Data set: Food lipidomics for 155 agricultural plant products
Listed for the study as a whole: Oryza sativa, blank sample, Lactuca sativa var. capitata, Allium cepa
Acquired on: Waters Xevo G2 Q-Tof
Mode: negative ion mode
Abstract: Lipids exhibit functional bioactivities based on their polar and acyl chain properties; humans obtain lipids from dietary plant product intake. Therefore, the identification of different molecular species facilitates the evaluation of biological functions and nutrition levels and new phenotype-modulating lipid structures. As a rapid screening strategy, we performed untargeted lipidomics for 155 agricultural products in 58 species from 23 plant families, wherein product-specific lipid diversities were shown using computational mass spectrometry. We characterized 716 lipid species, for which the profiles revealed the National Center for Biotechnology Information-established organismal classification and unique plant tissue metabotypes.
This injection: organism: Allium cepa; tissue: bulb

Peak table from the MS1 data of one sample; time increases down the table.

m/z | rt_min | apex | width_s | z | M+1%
110.0409 | 11.41 | 1.9e2 | 3 | - | -
181.9366 | 11.42 | 1.8e2 | 1 | - | -
693.4433 | 11.42 | 4.6e2 | 3 | - | -
199.8003 | 11.43 | 4.9e2 | 1 | - | -
695.4692 | 11.43 | 3.8e2 | 2 | - | -
320.7129 | 11.44 | 4.2e2 | 3 | - | -
123.0560 | 11.44 | 2.6e2 | 8 | - | -
791.4086 | 11.44 | 2.5e2 | 2 | - | -
142.8885 | 11.45 | 1.8e2 | 1 | - | -
324.7160 | 11.46 | 3.5e2 | 3 | - | -
697.4710 | 11.46 | 3.8e2 | 5 | - | -
106.0408 | 11.47 | 6.3e2 | 1 | - | -
182.8368 | 11.47 | 2.0e2 | 3 | - | -
158.9721 | 11.47 | 6.0e2 | 3 | - | -
195.8111 | 11.48 | 5.5e2 | 2 | - | -
320.7129 | 11.48 | 3.7e2 | 4 | - | -
691.4301 | 11.48 | 5.3e2 | 3 | - | -
695.4615 | 11.48 | 5.1e2 | 2 | - | -
144.8817 | 11.48 | 5.9e2 | 5 | - | -
139.0106 | 11.49 | 2.1e2 | 2 | - | -
167.8775 | 11.49 | 1.8e2 | 2 | - | -
318.7196 | 11.49 | 2.8e2 | 3 | - | -
142.8818 | 11.50 | 3.1e2 | 2 | - | -
221.8453 | 11.50 | 1.8e2 | 2 | - | -
127.0494 | 11.50 | 2.9e2 | 2 | - | -
694.4564 | 11.50 | 2.7e2 | 1 | - | -
767.4147 | 11.50 | 2.5e2 | 2 | - | -
204.9407 | 11.50 | 1.8e2 | 2 | - | -
692.4217 | 11.51 | 3.4e2 | 2 | - | -
112.9943 | 11.52 | 2.8e2 | 2 | - | -
672.4707 | 11.52 | 2.4e2 | 1 | - | -
182.8370 | 11.52 | 2.3e2 | 5 | - | -
130.0400 | 11.52 | 1.7e2 | 2 | - | -
322.7140 | 11.53 | 4.5e2 | 6 | - | -
142.8840 | 11.53 | 3.1e2 | 4 | - | -
146.9677 | 11.53 | 4.1e2 | 2 | - | -
134.0327 | 11.53 | 3.2e2 | 3 | - | -
695.4527 | 11.54 | 5.8e2 | 3 | - | -
107.0231 | 11.54 | 2.0e2 | 2 | - | -
692.4355 | 11.55 | 2.7e2 | 4 | - | -
110.0401 | 11.55 | 2.1e2 | 2 | - | -
123.0570 | 11.55 | 2.0e2 | 4 | - | -
672.4592 | 11.55 | 4.3e2 | 1 | - | -
106.0395 | 11.56 | 3.4e2 | 2 | - | -
119.9480 | 11.56 | 2.1e2 | 1 | - | -
282.9202 | 11.56 | 4.3e2 | 2 | - | -
693.4617 | 11.56 | 3.4e2 | 1 | - | -
199.8028 | 11.56 | 2.4e2 | 2 | - | -
221.8396 | 11.56 | 2.0e2 | 3 | - | -
197.8025 | 11.57 | 5.5e2 | 1 | - | -
195.8127 | 11.57 | 3.7e2 | 5 | - | -
120.0554 | 11.57 | 2.7e2 | 2 | - | -
127.0565 | 11.57 | 1.8e2 | 3 | - | -
109.0311 | 11.57 | 4.1e2 | 1 | - | -
124.0458 | 11.57 | 2.4e2 | 2 | - | -
231.9247 | 11.58 | 1.8e2 | 2 | - | -
106.0436 | 11.58 | 2.2e2 | 3 | - | -
693.4508 | 11.59 | 6.1e2 | 7 | - | -
125.0367 | 11.59 | 3.6e2 | 2 | - | -
123.0602 | 11.59 | 4.4e2 | 1 | - | -
187.9418 | 11.60 | 4.0e2 | 2 | - | -
142.8814 | 11.61 | 5.8e2 | 3 | - | -
144.8842 | 11.61 | 5.3e2 | 4 | - | -
134.0359 | 11.61 | 2.8e2 | 1 | - | -
320.7180 | 11.62 | 6.1e2 | 2 | - | -
811.3942 | 11.62 | 1.8e2 | 2 | - | -
158.9733 | 11.62 | 6.7e2 | 7 | - | -
255.8192 | 11.64 | 2.0e2 | 2 | - | -
197.8074 | 11.64 | 6.0e2 | 5 | - | -
695.4651 | 11.64 | 4.2e2 | 7 | - | -
754.4226 | 11.64 | 2.6e2 | 1 | - | -
182.8336 | 11.65 | 6.5e2 | 2 | - | -
130.0382 | 11.65 | 2.4e2 | 2 | - | -
127.0524 | 11.65 | 1.8e2 | 2 | - | -
697.4789 | 11.66 | 5.4e2 | 1 | - | -
162.8901 | 11.66 | 1.7e2 | 1 | - | -
219.8446 | 11.66 | 3.2e2 | 4 | - | -
134.0335 | 11.66 | 3.0e2 | 1 | - | -
124.0490 | 11.66 | 3.0e2 | 2 | - | -
159.9787 | 11.67 | 2.7e2 | 2 | - | -
221.8436 | 11.67 | 2.5e2 | 1 | - | -
134.0338 | 11.68 | 2.1e2 | 1 | - | -
146.9621 | 11.69 | 3.2e2 | 2 | - | -
199.8027 | 11.69 | 4.5e2 | 2 | - | -
696.4799 | 11.69 | 2.0e2 | 2 | - | -
810.3709 | 11.70 | 2.9e2 | 2 | - | -
697.4877 | 11.70 | 4.8e2 | 1 | - | -
195.8111 | 11.70 | 2.6e2 | 1 | - | -
142.8825 | 11.71 | 4.3e2 | 4 | - | -
124.0514 | 11.71 | 2.3e2 | 2 | - | -
160.8407 | 11.71 | 1.9e2 | 1 | - | -
322.7131 | 11.71 | 4.1e2 | 3 | - | -
144.8830 | 11.72 | 3.9e2 | 1 | - | -
485.2791 | 11.72 | 2.1e2 | 2 | - | -
148.0529 | 11.72 | 1.8e2 | 1 | - | -
318.7228 | 11.72 | 1.8e2 | 2 | - | -
670.4545 | 11.73 | 5.5e2 | 4 | - | -
694.4498 | 11.73 | 3.5e2 | 5 | - | -
125.0354 | 11.73 | 2.3e2 | 2 | - | -
130.0397 | 11.73 | 1.8e2 | 1 | - | -
197.8068 | 11.75 | 4.2e2 | 2 | - | -
320.7167 | 11.75 | 5.7e2 | 2 | - | -
695.4723 | 11.75 | 3.1e2 | 1 | - | -
146.9657 | 11.75 | 1.9e2 | 2 | - | -
324.7127 | 11.76 | 2.0e2 | 2 | - | -
106.0402 | 11.76 | 2.2e2 | 2 | - | -
485.2815 | 11.76 | 2.0e2 | 2 | - | -
144.8794 | 11.77 | 4.5e2 | 4 | - | -
142.8844 | 11.77 | 3.0e2 | 2 | - | -
101.9349 | 11.77 | 2.4e2 | 2 | - | -
219.8420 | 11.77 | 3.6e2 | 4 | - | -
673.4771 | 11.77 | 2.3e2 | 1 | - | -
693.4519 | 11.78 | 6.3e2 | 7 | - | -
696.4650 | 11.78 | 3.0e2 | 1 | - | -
107.0277 | 11.78 | 2.3e2 | 2 | - | -
320.7122 | 11.79 | 5.0e2 | 2 | - | -
123.0545 | 11.79 | 2.3e2 | 3 | - | -
322.7158 | 11.79 | 5.3e2 | 2 | - | -
672.4748 | 11.79 | 2.9e2 | 3 | - | -
146.8775 | 11.79 | 2.0e2 | 4 | - | -
695.4518 | 11.80 | 4.2e2 | 2 | - | -
324.7118 | 11.80 | 3.7e2 | 2 | - | -
485.2950 | 11.80 | 2.4e2 | 3 | - | -
197.8082 | 11.82 | 4.8e2 | 2 | - | -
694.4530 | 11.82 | 3.0e2 | 3 | - | -
430.6246 | 11.83 | 1.9e2 | 2 | - | -
158.9760 | 11.83 | 6.0e2 | 4 | - | -
673.4650 | 11.83 | 3.9e2 | 2 | - | -
123.0549 | 11.84 | 3.6e2 | 2 | - | -
182.8350 | 11.84 | 1.9e2 | 3 | - | -
754.4308 | 11.84 | 1.8e2 | 2 | - | -
146.9675 | 11.84 | 2.4e2 | 3 | - | -
322.7130 | 11.84 | 3.2e2 | 2 | - | -
106.0416 | 11.85 | 2.8e2 | 4 | - | -
144.8825 | 11.85 | 4.3e2 | 3 | - | -
692.4514 | 11.85 | 2.3e2 | 2 | - | -
199.8054 | 11.86 | 3.3e2 | 2 | - | -
130.0421 | 11.86 | 2.4e2 | 2 | - | -
231.9358 | 11.86 | 4.0e2 | 1 | - | -
691.4460 | 11.87 | 4.7e2 | 3 | - | -
127.0511 | 11.87 | 3.1e2 | 3 | - | -
697.4714 | 11.87 | 4.6e2 | 3 | - | -
157.9341 | 11.88 | 2.2e2 | 2 | - | -
324.7162 | 11.90 | 2.5e2 | 3 | - | -
727.4083 | 11.90 | 2.8e2 | 2 | - | -
219.8442 | 11.91 | 3.4e2 | 6 | - | -
195.8088 | 11.91 | 3.3e2 | 6 | - | -
123.0566 | 11.91 | 2.7e2 | 4 | - | -
134.0344 | 11.91 | 1.8e2 | 5 | - | -
187.9410 | 11.91 | 3.5e2 | 7 | - | -
106.0347 | 11.91 | 2.3e2 | 2 | - | -
698.4854 | 11.91 | 2.1e2 | 3 | - | -
137.0090 | 11.91 | 2.1e2 | 2 | - | -
673.4689 | 11.91 | 1.8e2 | 3 | - | -
139.0054 | 11.92 | 3.4e2 | 3 | - | -
197.8050 | 11.92 | 4.4e2 | 4 | - | -
694.4498 | 11.92 | 3.3e2 | 1 | - | -
691.4301 | 11.93 | 5.1e2 | 2 | 1 | 45
134.0307 | 11.93 | 4.6e2 | 2 | - | -
127.0449 | 11.93 | 2.2e2 | 2 | - | -
320.7140 | 11.94 | 4.4e2 | 8 | - | -
670.4428 | 11.94 | 3.9e2 | 3 | - | -
142.8804 | 11.94 | 3.5e2 | 3 | - | -
199.8021 | 11.95 | 3.2e2 | 2 | - | -
157.9269 | 11.95 | 3.0e2 | 1 | - | -
432.6214 | 11.95 | 4.4e2 | 1 | - | -
100.9376 | 11.95 | 2.1e2 | 2 | - | -
767.4154 | 11.95 | 2.0e2 | 2 | - | -
672.4713 | 11.96 | 6.3e2 | 3 | - | -
322.7148 | 11.96 | 4.1e2 | 5 | - | -
245.9465 | 11.96 | 3.1e2 | 2 | - | -
696.4642 | 11.96 | 2.6e2 | 3 | - | -
697.4845 | 11.97 | 4.7e2 | 1 | - | -
219.8472 | 11.97 | 1.9e2 | 3 | - | -
195.8119 | 11.97 | 2.4e2 | 3 | - | -
124.0519 | 11.97 | 2.2e2 | 2 | - | -
144.8768 | 11.98 | 4.2e2 | 1 | - | -
789.4023 | 11.98 | 1.8e2 | 2 | - | -
146.9634 | 11.98 | 2.4e2 | 2 | - | -
134.0331 | 11.98 | 2.2e2 | 4 | - | -
693.4499 | 12.00 | 6.1e2 | 9 | - | -
691.4339 | 12.00 | 5.2e2 | 5 | 1 | 51
485.2914 | 12.00 | 2.3e2 | 2 | - | -
695.4594 | 12.01 | 4.2e2 | 2 | - | -
280.9234 | 12.01 | 1.8e2 | 1 | - | -
320.7170 | 12.01 | 4.1e2 | 4 | - | -
102.9308 | 12.02 | 1.9e2 | 4 | - | -
144.8805 | 12.03 | 5.8e2 | 3 | - | -
219.8349 | 12.03 | 5.2e2 | 1 | - | -
197.8048 | 12.03 | 4.5e2 | 3 | - | -
142.8836 | 12.03 | 3.8e2 | 1 | - | -
123.0547 | 12.03 | 3.2e2 | 3 | - | -
187.9429 | 12.03 | 3.0e2 | 8 | - | -
695.4692 | 12.04 | 4.3e2 | 3 | - | -
199.8042 | 12.04 | 2.0e2 | 2 | - | -
697.4766 | 12.04 | 2.8e2 | 2 | - | -
221.8422 | 12.05 | 4.5e2 | 1 | - | -
694.4563 | 12.06 | 3.6e2 | 2 | - | -
670.4543 | 12.06 | 6.2e2 | 8 | - | -
226.8988 | 12.06 | 4.5e2 | 2 | - | -
